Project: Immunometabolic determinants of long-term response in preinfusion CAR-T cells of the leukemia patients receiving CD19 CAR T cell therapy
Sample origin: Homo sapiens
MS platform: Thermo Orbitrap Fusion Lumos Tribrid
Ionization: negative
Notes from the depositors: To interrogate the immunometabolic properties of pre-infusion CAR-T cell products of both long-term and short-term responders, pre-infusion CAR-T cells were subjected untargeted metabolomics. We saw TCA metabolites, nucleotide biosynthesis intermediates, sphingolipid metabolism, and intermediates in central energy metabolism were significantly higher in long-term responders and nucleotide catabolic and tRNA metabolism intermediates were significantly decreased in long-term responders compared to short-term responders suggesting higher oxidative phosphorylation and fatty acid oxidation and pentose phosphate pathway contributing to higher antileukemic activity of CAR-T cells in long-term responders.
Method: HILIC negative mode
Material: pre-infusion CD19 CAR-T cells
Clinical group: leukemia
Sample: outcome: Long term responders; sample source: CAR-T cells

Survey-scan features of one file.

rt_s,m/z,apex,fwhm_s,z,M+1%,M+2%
542,325.078,2.5e5,3,-,-,-
542,357.000,1.9e5,5,-,-,-
542,119.017,1.9e5,4,-,-,-
542,191.033,3.9e4,4,-,-,-
542,246.950,3.8e4,10,-,-,-
543,73.029,2.4e5,10,-,-,-
543,334.126,3.7e4,4,-,-,-
543,357.947,3.4e4,2,-,-,-
543,116.025,2.0e5,35,-,-,-
543,673.017,5.7e4,3,-,-,-
543,577.004,5.6e4,4,-,-,-
543,268.942,3.1e4,5,-,-,-
544,202.099,2.7e5,5,-,-,-
544,597.022,2.0e5,8,-,-,-
544,723.203,1.1e5,6,-,-,-
544,575.040,1.0e5,7,-,-,-
544,480.029,8.0e4,8,-,-,-
544,553.059,8.0e4,5,-,-,-
544,499.044,4.0e4,8,-,-,-
544,606.978,3.7e4,5,-,-,-
544,202.475,3.1e5,5,3,39,-
544,112.999,2.8e5,3,1,8,-
544,202.051,2.5e5,3,-,-,-
544,202.102,2.0e5,5,-,-,-
544,129.056,1.8e5,25,-,-,-
544,525.087,1.7e5,4,1,15,-
544,202.038,1.5e5,4,-,-,-
544,202.109,1.4e5,6,-,-,-
544,289.068,7.4e4,4,-,-,-
544,205.207,5.8e4,7,-,-,-
544,271.057,5.6e4,4,-,-,-
544,176.028,4.4e4,23,-,-,-
544,126.031,3.5e4,9,-,-,-
545,113.021,2.6e5,10,-,-,-
545,202.473,2.2e5,5,3,55,-
545,617.135,2.1e5,5,1,28,-
545,201.682,1.6e5,5,-,-,-
545,202.106,1.4e5,5,-,-,-
545,201.071,1.2e5,8,-,-,-
545,89.814,7.8e4,8,-,-,-
545,212.971,4.8e4,8,-,-,-
545,279.376,4.4e4,19,-,-,-
545,413.025,4.3e4,7,-,-,-
545,358.034,4.0e4,6,-,-,-
545,457.030,3.2e4,4,-,-,-
545,177.041,3.0e4,10,-,-,-
546,439.107,2.1e5,6,1,11,-
546,115.040,2.1e5,21,-,-,-
546,112.015,1.5e5,60,-,-,-
546,201.352,1.3e5,5,-,-,-
546,89.276,1.2e5,6,-,-,-
546,89.278,9.4e4,6,-,-,-
546,85.030,7.2e4,65,-,-,-
546,178.291,5.2e4,7,-,-,-
546,199.021,5.1e4,7,-,-,-
546,89.021,4.7e4,30,-,-,-
546,647.145,4.4e4,3,-,-,-
546,639.117,3.6e4,6,-,-,-
546,158.939,3.3e4,6,-,-,-
546,79.471,3.0e4,3,-,-,-
546,201.686,2.0e5,8,-,-,-
546,119.017,1.9e5,5,-,-,-
546,415.110,1.9e5,3,-,-,-
546,173.009,1.2e5,48,-,-,-
546,399.060,1.0e5,6,-,-,-
546,131.035,1.0e5,8,-,-,-
546,520.106,7.3e4,6,-,-,-
546,411.023,6.5e4,6,-,-,-
546,739.163,5.2e4,4,-,-,-
546,497.038,5.0e4,6,-,-,-
546,509.001,4.5e4,6,-,-,-
547,111.020,2.9e5,2,-,-,-
547,88.004,2.6e5,7,-,-,-
547,498.123,4.9e4,5,-,-,-
547,136.965,4.6e4,6,-,-,-
547,173.104,3.1e5,7,-,-,-
547,91.030,1.4e5,6,-,-,-
547,310.957,7.4e4,4,-,-,-
548,289.033,2.7e5,8,1,10,-
548,202.046,1.3e5,4,-,-,-
548,202.115,8.6e4,3,-,-,-
548,131.083,8.0e4,8,-,-,-
548,252.952,6.5e4,5,-,-,-
548,312.919,4.0e4,3,-,-,-
548,232.952,1.3e5,6,-,-,-
548,325.034,4.8e4,3,-,-,-
548,293.063,3.8e4,5,-,-,-
548,428.027,3.6e4,3,-,-,-
549,111.020,3.1e5,5,-,-,-
549,202.019,5.1e4,6,-,-,-
549,290.968,4.4e4,4,-,-,-
549,271.081,3.6e4,3,-,-,-
550,259.971,1.5e5,13,-,-,-
550,334.880,8.8e4,11,-,-,-
550,217.989,6.7e4,14,-,-,-
550,222.015,5.0e4,27,-,-,-
550,726.035,4.8e4,4,-,-,-
550,379.930,4.5e4,13,-,-,-
550,294.881,4.1e4,6,-,-,-
550,461.078,4.0e4,12,-,-,-
550,194.937,3.9e4,6,-,-,-
550,196.951,3.4e4,10,-,-,-
550,374.846,3.3e4,3,-,-,-
550,296.870,3.2e4,12,-,-,-
550,319.044,3.1e4,12,-,-,-
550,543.097,2.8e4,6,-,-,-
550,113.021,2.4e5,9,-,-,-
550,252.924,2.4e5,13,-,-,-
550,237.989,2.2e5,13,-,-,-
550,145.098,1.8e5,7,-,-,-
550,312.891,9.2e4,4,-,-,-
550,628.058,8.6e4,5,-,-,-
550,195.053,6.8e4,22,-,-,-
550,330.902,3.7e4,10,-,-,-
550,203.066,3.3e4,5,-,-,-
550,132.038,2.9e4,47,-,-,-
550,123.009,2.8e4,25,-,-,-
551,184.986,2.9e5,8,-,-,-
551,124.122,2.1e5,2,-,-,-
551,302.534,5.3e4,3,-,-,-
551,191.033,3.8e4,23,-,-,-
551,195.059,3.1e4,32,-,-,-
551,91.030,1.3e5,7,-,-,-
551,202.038,8.1e4,7,-,-,-
551,202.476,7.1e4,3,-,-,-
551,480.184,4.8e4,5,-,-,-
552,191.012,6.2e4,18,-,-,-
552,124.122,2.2e5,6,-,-,-
552,244.142,3.9e4,5,-,-,-
552,565.012,3.5e4,5,-,-,-
553,73.029,2.1e5,4,-,-,-
553,357.000,1.9e5,5,-,-,-
553,314.880,1.3e5,11,-,-,-
553,378.981,8.3e4,7,-,-,-
553,202.111,4.6e4,7,-,-,-
553,467.036,4.5e4,7,-,-,-
553,176.943,4.3e4,13,-,-,-
553,138.980,3.2e4,7,-,-,-
553,199.002,2.8e4,5,-,-,-
553,253.924,2.8e4,8,-,-,-
553,337.000,2.7e4,8,-,-,-
553,314.905,3.0e5,28,-,-,-
553,115.040,1.8e5,18,-,-,-
553,292.923,1.4e5,13,-,-,-
554,613.141,2.3e5,4,1,21,-
554,101.024,1.4e5,5,-,-,-
554,322.045,8.1e4,5,-,-,-
554,318.877,6.9e4,12,-,-,-
554,157.014,2.7e4,5,-,-,-
554,114.028,2.9e5,3,-,-,-
554,320.062,1.1e5,4,-,-,-
554,302.052,8.5e4,4,-,-,-
554,337.083,6.9e4,3,-,-,-
554,357.948,6.4e4,13,-,-,-
554,201.352,3.6e4,19,-,-,-
554,356.862,3.4e4,15,-,-,-
554,255.913,3.2e4,10,-,-,-
555,336.887,2.2e5,34,-,-,-
555,236.903,2.1e5,11,-,-,-
555,168.043,2.1e5,22,-,-,-
555,198.984,1.9e5,13,-,-,-
555,280.036,1.2e5,21,-,-,-
555,175.946,7.0e4,11,-,-,-
555,434.864,6.2e4,13,-,-,-
555,98.974,5.8e4,6,-,-,-
555,278.950,4.7e4,10,-,-,-
555,409.076,4.2e4,11,-,-,-
555,235.913,3.9e4,10,-,-,-
555,204.014,3.5e4,5,-,-,-
555,243.864,2.9e4,11,-,-,-
555,372.858,2.8e4,6,-,-,-
556,112.937,1.7e5,3,-,-,-
556,246.950,4.7e4,9,-,-,-
556,535.038,3.8e4,4,-,-,-
556,189.052,3.1e4,3,-,-,-
556,444.820,3.1e4,30,-,-,-
556,123.902,3.1e4,67,-,-,-
556,114.020,1.1e5,8,-,-,-
556,196.977,4.1e4,4,-,-,-
557,91.030,1.2e5,5,-,-,-
557,114.028,2.8e5,2,-,-,-
557,256.950,2.8e4,27,-,-,-
558,73.029,2.3e5,3,-,-,-
558,103.004,9.7e4,4,-,-,-
558,236.978,4.2e4,6,-,-,-
558,228.028,3.4e4,11,-,-,-
558,275.088,2.7e5,3,1,11,-
558,426.023,7.3e4,17,-,-,-
558,201.026,7.2e4,19,-,-,-
559,202.052,3.9e4,3,-,-,-
559,114.028,2.6e5,3,-,-,-
559,202.056,9.5e4,4,-,-,-
560,587.031,8.9e4,5,1,15,-
560,252.943,5.0e4,4,-,-,-
560,294.993,5.0e4,28,-,-,-
560,685.007,3.3e4,4,-,-,-
560,174.938,2.9e5,5,-,-,-
560,455.072,1.7e5,4,1,14,-
560,97.959,7.1e4,5,-,-,-
560,336.878,4.3e4,5,-,-,-
561,216.919,2.1e5,6,-,-,-
561,73.029,2.1e5,3,-,-,-
561,202.089,1.9e5,5,-,-,-
561,79.957,1.0e5,4,-,-,-
561,216.909,9.3e4,3,-,-,-
561,254.904,7.2e4,5,-,-,-
561,196.924,4.4e4,4,-,-,-
561,178.963,3.9e4,7,-,-,-
561,314.896,3.4e4,5,-,-,-
561,210.901,2.9e4,4,-,-,-
561,116.025,1.8e5,15,-,-,-
561,129.056,1.5e5,9,-,-,-
561,238.901,6.8e4,7,-,-,-
561,265.919,6.7e4,6,-,-,-
561,202.473,6.0e4,4,-,-,-
561,98.974,4.4e4,3,-,-,-
561,200.945,4.4e4,5,-,-,-
562,261.073,4.8e4,5,-,-,-
563,354.061,8.2e4,3,-,-,-
563,201.682,4.4e4,6,-,-,-
563,88.004,2.3e5,11,-,-,-
563,121.030,1.8e5,12,-,-,-
563,101.024,1.5e5,9,-,-,-
563,588.076,4.5e4,3,-,-,-
564,242.080,2.4e5,22,1,7,-
564,154.062,4.1e4,42,-,-,-
564,208.921,3.0e4,9,-,-,-
564,113.021,1.9e5,6,-,-,-
564,202.061,1.6e5,4,-,-,-
564,455.081,7.8e4,13,-,-,-
564,201.685,7.8e4,8,-,-,-
565,96.976,5.1e4,11,-,-,-
565,349.054,3.5e4,6,-,-,-
565,229.047,3.0e4,5,-,-,-
565,124.122,2.0e5,15,1,8,-
565,519.157,6.7e4,5,-,-,-
565,247.057,5.2e4,4,-,-,-
566,338.066,5.9e4,4,-,-,-
566,299.019,4.1e4,26,-,-,-
566,114.028,2.4e5,9,-,-,-
566,113.021,2.0e5,10,-,-,-
566,131.035,8.9e4,7,-,-,-
566,157.014,2.9e4,8,-,-,-
567,434.061,6.0e4,3,-,-,-
567,296.038,3.8e4,6,-,-,-
567,289.115,3.1e4,4,-,-,-
567,212.910,5.0e4,25,-,-,-
567,98.974,4.3e4,7,-,-,-
567,258.950,4.0e4,21,-,-,-
568,116.025,1.6e5,2,-,-,-
568,456.846,5.6e4,20,-,-,-
569,128.035,1.9e5,16,-,-,-
569,175.025,1.3e5,2,-,-,-
569,265.929,7.9e4,21,-,-,-
569,346.843,5.4e4,35,-,-,-
569,368.825,4.7e4,22,-,-,-
569,178.292,4.6e4,3,-,-,-
569,239.016,4.0e4,6,-,-,-
569,248.866,3.6e4,23,-,-,-
569,260.976,5.5e4,37,-,-,-
569,466.801,3.9e4,20,-,-,-
569,89.814,2.8e4,6,-,-,-
569,280.921,2.7e4,22,-,-,-
570,299.958,4.2e4,46,-,-,-
570,195.037,4.2e4,5,-,-,-
571,298.932,7.0e4,23,-,-,-
571,96.976,5.9e4,8,-,-,-
571,338.899,3.2e4,23,-,-,-
571,232.925,2.6e5,51,-,-,-
571,101.024,1.4e5,5,-,-,-
571,129.056,1.4e5,7,-,-,-
571,202.096,1.1e5,20,-,-,-
571,131.035,7.6e4,6,-,-,-
571,334.873,5.4e4,20,-,-,-
571,310.902,4.6e4,26,-,-,-
571,238.911,4.5e4,23,-,-,-
572,124.040,1.1e5,88,-,-,-
572,201.683,5.9e4,4,-,-,-
572,404.131,2.9e4,4,-,-,-
572,96.972,8.8e4,6,-,-,-
573,202.090,2.6e5,8,-,-,-
573,604.071,3.7e4,3,-,-,-
574,263.940,3.9e4,24,-,-,-
574,318.512,1.1e5,5,2,26,-
574,202.049,4.5e4,3,-,-,-
574,638.032,3.1e4,4,-,-,-
574,98.974,2.9e4,3,-,-,-
575,129.056,1.5e5,15,-,-,-
575,95.025,1.4e5,136,-,-,-
575,308.887,5.7e4,35,-,-,-
575,314.928,3.1e4,23,-,-,-
575,89.814,2.7e4,11,-,-,-
575,488.783,2.7e4,18,-,-,-
576,116.025,1.7e5,10,-,-,-
576,113.021,1.5e5,2,-,-,-
576,91.030,1.5e5,17,-,-,-
576,292.946,3.5e4,31,-,-,-
576,286.945,2.8e4,23,-,-,-
577,256.896,3.8e4,23,-,-,-
577,256.961,6.6e4,44,-,-,-
577,274.905,3.2e4,24,-,-,-
577,425.081,2.7e4,4,-,-,-
578,133.014,2.4e5,8,-,-,-
578,175.025,1.1e5,5,-,-,-
578,371.083,6.8e4,5,-,-,-
578,292.892,6.7e4,26,-,-,-
578,257.028,4.8e4,10,-,-,-
578,98.974,3.4e4,4,-,-,-
578,113.021,1.5e5,6,-,-,-
578,330.869,6.3e4,22,-,-,-
578,234.921,3.7e4,25,-,-,-
579,270.848,3.3e4,22,-,-,-
579,124.122,2.0e5,9,-,-,-
579,579.028,9.9e4,3,1,17,-
579,96.972,7.6e4,3,-,-,-
579,78.961,5.3e4,4,-,-,-
579,78.961,4.4e4,2,-,-,-
580,233.924,4.6e4,31,-,-,-
581,114.028,1.8e5,5,-,-,-
581,191.012,3.4e4,3,-,-,-
582,91.030,1.5e5,5,-,-,-
582,96.973,5.9e4,10,-,-,-
583,121.030,1.8e5,15,-,-,-
583,202.064,3.1e5,30,-,-,-
583,202.090,2.6e5,5,-,-,-
583,202.057,1.0e5,11,-,-,-
583,202.100,9.2e4,3,-,-,-
583,202.473,8.0e4,5,-,-,-
584,88.004,2.4e5,6,-,-,-
584,98.025,1.2e5,4,-,-,-
584,231.978,9.3e4,139,-,-,-
584,314.893,4.8e4,22,-,-,-
584,202.045,4.4e4,7,-,-,-
584,174.955,3.8e4,43,-,-,-
584,434.852,3.0e4,17,-,-,-
585,101.024,1.5e5,12,-,-,-
585,154.947,1.2e5,56,-,-,-
585,196.995,9.1e4,46,-,-,-
585,173.958,5.0e4,60,-,-,-
585,280.908,4.1e4,24,-,-,-
585,128.035,1.8e5,9,-,-,-
585,202.061,1.4e5,14,-,-,-
585,208.934,8.5e4,19,-,-,-
585,210.931,3.5e4,21,-,-,-
586,98.025,1.4e5,4,-,-,-
586,202.090,3.1e5,5,-,-,-
586,262.961,3.2e4,24,-,-,-
586,78.961,2.8e4,3,-,-,-
587,91.030,1.4e5,6,-,-,-
587,220.971,5.6e4,22,-,-,-
588,283.028,2.1e5,19,1,16,-
588,276.937,1.4e5,21,1,15,-
588,320.972,1.1e5,14,1,30,-
588,236.992,9.3e4,17,-,-,-
588,187.010,6.5e4,18,-,-,-
588,342.966,4.4e4,25,-,-,-
588,159.015,3.0e4,17,-,-,-
588,178.960,2.5e5,18,-,-,-
588,260.963,2.2e5,24,-,-,-
588,254.948,1.9e5,19,1,22,18
588,379.004,1.1e5,15,1,37,31
588,343.037,9.3e4,12,1,34,30
588,258.926,7.6e4,20,-,-,-
588,199.011,6.3e4,8,-,-,-
588,215.004,3.9e4,5,-,-,-
588,402.975,3.8e4,16,-,-,-
588,278.986,3.7e4,27,-,-,-
588,314.915,3.7e4,10,-,-,-
588,336.950,3.4e4,21,-,-,-
588,180.958,3.2e4,10,-,-,-
588,358.928,2.8e4,14,-,-,-
588,130.957,2.8e4,21,-,-,-
589,95.025,1.5e5,10,-,-,-
589,114.020,1.2e5,31,-,-,-
589,184.010,5.9e4,17,-,-,-
590,359.015,4.1e4,18,-,-,-
590,201.035,3.9e4,10,-,-,-
590,179.961,3.2e4,9,-,-,-
590,261.964,3.1e4,24,-,-,-
590,374.987,2.9e4,21,-,-,-
590,285.026,2.9e4,19,-,-,-
591,298.919,6.7e4,24,-,-,-
591,240.979,4.2e4,18,-,-,-
591,129.056,1.4e5,4,-,-,-
591,109.041,1.1e5,48,-,-,-
592,202.090,2.3e5,4,-,-,-
592,202.057,8.2e4,8,-,-,-
593,91.030,1.4e5,4,-,-,-
594,98.025,1.4e5,6,-,-,-
594,410.954,4.9e4,29,1,36,44
594,365.031,2.9e4,24,-,-,-
595,95.025,1.6e5,6,-,-,-
595,199.010,5.9e4,3,-,-,-
595,202.047,5.4e4,11,-,-,-
595,202.116,2.7e4,18,-,-,-
595,133.014,2.7e5,3,-,-,-
595,175.025,1.7e5,3,-,-,-
595,103.004,9.5e4,3,-,-,-
595,156.999,4.3e4,5,-,-,-
595,215.004,4.2e4,3,-,-,-
